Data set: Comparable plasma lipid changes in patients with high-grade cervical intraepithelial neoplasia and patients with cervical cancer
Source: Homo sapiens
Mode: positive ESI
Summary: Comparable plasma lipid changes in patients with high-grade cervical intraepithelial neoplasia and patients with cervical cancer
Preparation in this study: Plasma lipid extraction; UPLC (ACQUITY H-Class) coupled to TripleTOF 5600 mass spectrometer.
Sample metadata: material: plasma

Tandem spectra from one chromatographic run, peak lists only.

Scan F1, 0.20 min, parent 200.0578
peak_mz | relative abundance
98.9732 | 618
98.9760 | 1000
139.9975 | 378
140.0025 | 516
140.0059 | 470
158.9888 | 189
158.9959 | 516
159.0013 | 189
159.0298 | 281
200.0579 | 189

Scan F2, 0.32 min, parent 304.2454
peak_mz | relative abundance
111.1147 | 648
111.1207 | 366
113.0593 | 577
113.0623 | 648
199.1656 | 648
199.1696 | 1000
287.1412 | 436
287.2202 | 436
304.2411 | 718
304.2461 | 577

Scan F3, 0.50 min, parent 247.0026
peak_mz | relative abundance
59.0614 | 93
59.0679 | 140
185.0100 | 140
205.9600 | 233
246.9999 | 1000
247.0044 | 814

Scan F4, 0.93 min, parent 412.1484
peak_mz | relative abundance
88.1153 | 52
130.0823 | 160
309.0805 | 103
309.0930 | 160
412.1448 | 1000
412.1506 | 474

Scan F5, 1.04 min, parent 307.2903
peak_mz | relative abundance
59.0713 | 52
99.0801 | 52
220.0275 | 52
222.0778 | 52
223.0833 | 52
223.1107 | 52
228.0295 | 52
230.0973 | 52
249.1834 | 52
307.2900 | 1000

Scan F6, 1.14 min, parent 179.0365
peak_mz | relative abundance
58.0666 | 196
58.0860 | 196
92.0616 | 196
99.0391 | 196
119.0480 | 196
119.0881 | 196
119.9918 | 196
120.9812 | 608
179.0379 | 1000

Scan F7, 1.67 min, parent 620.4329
peak_mz | relative abundance
620.4069 | 315
620.4175 | 500
620.4246 | 629
620.4351 | 1000
620.4421 | 685
620.4492 | 629
620.4562 | 370
620.4633 | 444
620.8751 | 259
620.8962 | 185

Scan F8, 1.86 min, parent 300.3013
peak_mz | relative abundance
133.0790 | 89
177.1132 | 89
240.9863 | 89
283.1617 | 227
283.1712 | 409
283.1760 | 1000
283.1855 | 271
300.2986 | 138

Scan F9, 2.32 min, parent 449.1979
peak_mz | relative abundance
59.0593 | 378
59.0636 | 500
449.1924 | 866
449.1983 | 1000

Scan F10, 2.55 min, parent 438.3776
peak_mz | relative abundance
59.0636 | 54
239.1517 | 109
421.3400 | 386
421.3545 | 386
421.3719 | 223
438.3763 | 554
438.3822 | 1000

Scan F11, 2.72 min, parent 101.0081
peak_mz | relative abundance
57.0429 | 323
58.8952 | 323
59.0612 | 1000
59.0851 | 323
60.0469 | 323
72.9389 | 323
82.9966 | 323
83.0867 | 323

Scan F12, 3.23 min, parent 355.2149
peak_mz | relative abundance
59.0669 | 98
295.1818 | 152
295.1891 | 701
295.1964 | 1000
296.1949 | 98
355.2098 | 652
355.2151 | 853

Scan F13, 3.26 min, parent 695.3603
peak_mz | relative abundance
59.0606 | 44
498.5565 | 44
635.2828 | 44
635.3433 | 44
635.3931 | 44
637.0610 | 44
651.2036 | 44
652.0150 | 44
664.2517 | 44
695.3672 | 1000

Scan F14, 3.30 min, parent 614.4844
peak_mz | relative abundance
317.2641 | 104
597.4518 | 67
597.4899 | 67
597.5037 | 104
614.4764 | 1000
614.4904 | 478

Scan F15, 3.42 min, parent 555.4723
peak_mz | relative abundance
58.8954 | 52
59.0593 | 52
59.0636 | 160
59.0723 | 103
328.2011 | 52
355.0762 | 52
372.0963 | 52
454.7798 | 52
555.4691 | 1000
555.4791 | 789

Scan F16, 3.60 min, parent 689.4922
peak_mz | relative abundance
208.9208 | 49
680.9672 | 98
689.4848 | 951
689.4959 | 1000

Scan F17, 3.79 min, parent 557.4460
peak_mz | relative abundance
89.0634 | 488
548.8855 | 488
548.8954 | 1000
549.3855 | 756
557.4456 | 1000

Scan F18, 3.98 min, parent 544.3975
peak_mz | relative abundance
544.3334 | 439
544.3433 | 805
544.3533 | 1000
544.3599 | 439
544.3665 | 439
544.3829 | 390
544.3928 | 610
544.4027 | 390
544.4159 | 293
544.4258 | 293

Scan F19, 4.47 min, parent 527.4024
peak_mz | relative abundance
133.0855 | 93
518.8832 | 192
518.8896 | 238
519.3822 | 145
525.7676 | 93
527.4017 | 1000

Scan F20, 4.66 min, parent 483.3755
peak_mz | relative abundance
284.1733 | 93
340.2038 | 145
466.3507 | 93
466.3904 | 93
474.8500 | 192
474.8592 | 285
474.8716 | 192
474.8777 | 238
483.3701 | 1000
483.3794 | 762

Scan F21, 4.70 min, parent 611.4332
peak_mz | relative abundance
355.0738 | 178
356.0755 | 115
417.3622 | 115
418.3818 | 293
611.4303 | 1000
611.4407 | 644

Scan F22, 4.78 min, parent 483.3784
peak_mz | relative abundance
177.1094 | 75
340.2089 | 116
474.8499 | 116
474.8561 | 191
474.8622 | 307
474.8684 | 382
474.8776 | 154
475.3581 | 191
483.3731 | 959
483.3824 | 1000

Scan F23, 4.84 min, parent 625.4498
peak_mz | relative abundance
59.0614 | 109
431.3765 | 109
432.3777 | 109
432.3865 | 168
432.4041 | 277
608.4122 | 109
625.4427 | 668
625.4498 | 1000
625.4568 | 723

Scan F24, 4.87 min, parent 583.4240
peak_mz | relative abundance
59.0723 | 42
117.1168 | 42
398.8112 | 42
443.2926 | 42
459.8048 | 42
459.9139 | 42
479.2909 | 42
503.3601 | 42
583.4182 | 738
583.4250 | 1000

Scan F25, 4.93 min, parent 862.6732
peak_mz | relative abundance
135.0865 | 37
337.1255 | 37
529.8714 | 37
679.3802 | 37
696.7880 | 37
712.7741 | 37
728.4763 | 37
862.6613 | 1000
862.6696 | 498
862.6779 | 729

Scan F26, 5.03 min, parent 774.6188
peak_mz | relative abundance
177.1130 | 54
711.7391 | 54
712.8175 | 54
731.2416 | 108
774.6081 | 887
774.6199 | 1000

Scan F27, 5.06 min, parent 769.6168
peak_mz | relative abundance
725.8196 | 85
769.6074 | 1000
769.6191 | 780

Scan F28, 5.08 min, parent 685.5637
peak_mz | relative abundance
161.1212 | 34
668.5262 | 69
685.5548 | 1000
685.5622 | 896
685.5696 | 531

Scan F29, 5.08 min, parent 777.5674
peak_mz | relative abundance
301.1391 | 54
716.5166 | 54
717.1862 | 54
717.9507 | 54
718.4202 | 54
725.8429 | 54
777.5576 | 609
777.5695 | 1000
777.5773 | 500

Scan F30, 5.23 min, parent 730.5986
peak_mz | relative abundance
133.0887 | 68
502.7828 | 68
642.9044 | 68
653.4006 | 68
655.3161 | 68
664.0691 | 68
664.5133 | 68
668.7121 | 68
730.5969 | 1000
730.6045 | 986

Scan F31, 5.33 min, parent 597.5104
peak_mz | relative abundance
177.1187 | 37
562.5112 | 74
580.4764 | 74
580.4901 | 115
597.5043 | 996
597.5181 | 1000

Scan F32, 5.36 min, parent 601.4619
peak_mz | relative abundance
117.0861 | 57
133.0871 | 57
592.9124 | 115
601.4683 | 1000

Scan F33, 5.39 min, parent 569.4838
peak_mz | relative abundance
477.3682 | 484
569.4822 | 1000
569.4922 | 1000

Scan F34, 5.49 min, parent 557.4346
peak_mz | relative abundance
107.9696 | 36
304.2222 | 71
548.9200 | 71
557.4303 | 1000
557.4403 | 736

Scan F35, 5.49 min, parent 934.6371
peak_mz | relative abundance
693.3581 | 48
749.4202 | 48
749.4589 | 48
861.5630 | 48
904.2943 | 50
934.6345 | 916
934.6431 | 1000

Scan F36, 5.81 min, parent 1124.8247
peak_mz | relative abundance
341.0093 | 53
907.9373 | 53
1033.3885 | 53
1034.6924 | 53
1041.8629 | 53
1043.0033 | 53
1053.7953 | 53
1062.9562 | 53
1124.8110 | 834
1124.8252 | 1000

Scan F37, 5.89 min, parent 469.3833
peak_mz | relative abundance
59.0625 | 54
101.0928 | 54
340.7093 | 54
382.2184 | 54
387.9744 | 54
393.2492 | 54
409.0932 | 54
461.3447 | 109
469.3789 | 1000
469.3851 | 946

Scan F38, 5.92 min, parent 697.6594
peak_mz | relative abundance
216.1032 | 54
360.3166 | 554
360.3247 | 1000
360.3327 | 386
675.6835 | 109
697.6603 | 386

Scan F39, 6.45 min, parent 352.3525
peak_mz | relative abundance
74.1010 | 287
352.3525 | 1000

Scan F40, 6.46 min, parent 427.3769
peak_mz | relative abundance
185.1122 | 332
185.1160 | 500
297.2387 | 109
297.2484 | 223
315.2441 | 109
315.2567 | 223
427.3709 | 446
427.3767 | 1000
427.3825 | 609

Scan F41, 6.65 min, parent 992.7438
peak_mz | relative abundance
590.7689 | 40
719.4443 | 40
870.9859 | 40
887.7408 | 40
887.9555 | 40
901.9969 | 40
906.8111 | 40
992.7302 | 1000
992.7435 | 502
992.7524 | 292

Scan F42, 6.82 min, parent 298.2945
peak_mz | relative abundance
59.0593 | 282
178.1623 | 282
248.2433 | 718
256.9558 | 282
265.2545 | 282
266.2495 | 578
266.2541 | 1000
266.2587 | 578
298.2971 | 718

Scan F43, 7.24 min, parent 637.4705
peak_mz | relative abundance
59.0572 | 89
628.9600 | 179
637.4679 | 1000
637.4750 | 732

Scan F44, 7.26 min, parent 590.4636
peak_mz | relative abundance
59.0604 | 109
59.0659 | 109
59.0735 | 54
350.9910 | 54
379.1836 | 54
422.9199 | 54
502.9987 | 54
573.4041 | 109
590.4625 | 946
590.4694 | 1000

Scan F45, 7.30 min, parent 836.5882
peak_mz | relative abundance
778.5075 | 288
778.5193 | 814
778.5351 | 700
778.5469 | 638
778.5588 | 582
836.5800 | 1000
836.5882 | 1000
836.6005 | 887

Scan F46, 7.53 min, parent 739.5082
peak_mz | relative abundance
184.0722 | 65
503.2815 | 65
646.2095 | 65
676.5259 | 65
677.8348 | 65
686.4069 | 65
697.4860 | 65
739.5007 | 734
739.5161 | 1000

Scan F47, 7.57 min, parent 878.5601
peak_mz | relative abundance
601.4862 | 156
601.5035 | 344
601.5105 | 377
601.5278 | 282
861.5076 | 156
861.5242 | 377
861.5408 | 344
861.5574 | 344
878.5568 | 1000
878.5651 | 706

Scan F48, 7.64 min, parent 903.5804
peak_mz | relative abundance
626.5066 | 403
626.5172 | 443
626.5278 | 486
886.5443 | 652
886.5569 | 407
886.5653 | 443
903.5748 | 783
903.5833 | 1000

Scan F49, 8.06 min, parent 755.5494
peak_mz | relative abundance
570.5243 | 95
570.5310 | 251
570.5445 | 156
570.5513 | 251
570.5580 | 95
755.5490 | 933
755.5568 | 1000

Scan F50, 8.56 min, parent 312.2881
peak_mz | relative abundance
81.0699 | 49
193.1544 | 49
225.1839 | 49
245.2228 | 148
245.2295 | 100
263.2333 | 173
263.2402 | 75
295.2594 | 173
295.2691 | 173
312.2837 | 1000

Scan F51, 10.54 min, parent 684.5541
peak_mz | relative abundance
86.0981 | 49
667.5258 | 98
684.5453 | 451
684.5564 | 1000

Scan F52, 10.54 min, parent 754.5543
peak_mz | relative abundance
136.0672 | 65
613.5038 | 201
754.5446 | 1000
754.5640 | 539

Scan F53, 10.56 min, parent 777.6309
peak_mz | relative abundance
184.0738 | 141
719.5714 | 282
777.6318 | 1000

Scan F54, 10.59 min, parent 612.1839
peak_mz | relative abundance
357.0600 | 178
612.1776 | 822
612.1915 | 1000

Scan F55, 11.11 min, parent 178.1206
peak_mz | relative abundance
57.0787 | 21
58.0650 | 21
58.0703 | 21
88.0256 | 42
91.0523 | 21
91.0672 | 21
119.0441 | 42
119.0533 | 86
178.1174 | 521
178.1212 | 1000

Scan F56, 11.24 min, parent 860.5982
peak_mz | relative abundance
786.5780 | 202
786.5939 | 281
786.6097 | 324
860.6031 | 1000

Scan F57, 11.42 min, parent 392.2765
peak_mz | relative abundance
149.0208 | 816
149.0243 | 1000
149.0312 | 313
150.0229 | 436
167.0287 | 436
167.0323 | 313
167.0360 | 374
168.0363 | 252
262.1549 | 252
280.1649 | 436

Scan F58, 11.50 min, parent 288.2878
peak_mz | relative abundance
70.0698 | 44
113.1303 | 89
271.2458 | 89
271.2528 | 365
271.2575 | 498
271.2668 | 271
271.2761 | 138
288.2852 | 636
288.2899 | 1000

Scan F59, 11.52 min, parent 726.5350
peak_mz | relative abundance
59.0640 | 64
59.0705 | 129
126.0965 | 64
363.2922 | 64
364.2327 | 64
458.2977 | 64
486.2950 | 64
567.5092 | 64
726.5249 | 529
726.5402 | 1000

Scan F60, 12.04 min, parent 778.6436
peak_mz | relative abundance
720.5604 | 383
720.5681 | 389
720.5832 | 667
720.5908 | 685
720.6060 | 574
720.6135 | 387
778.6324 | 659
778.6403 | 1000
778.6521 | 446
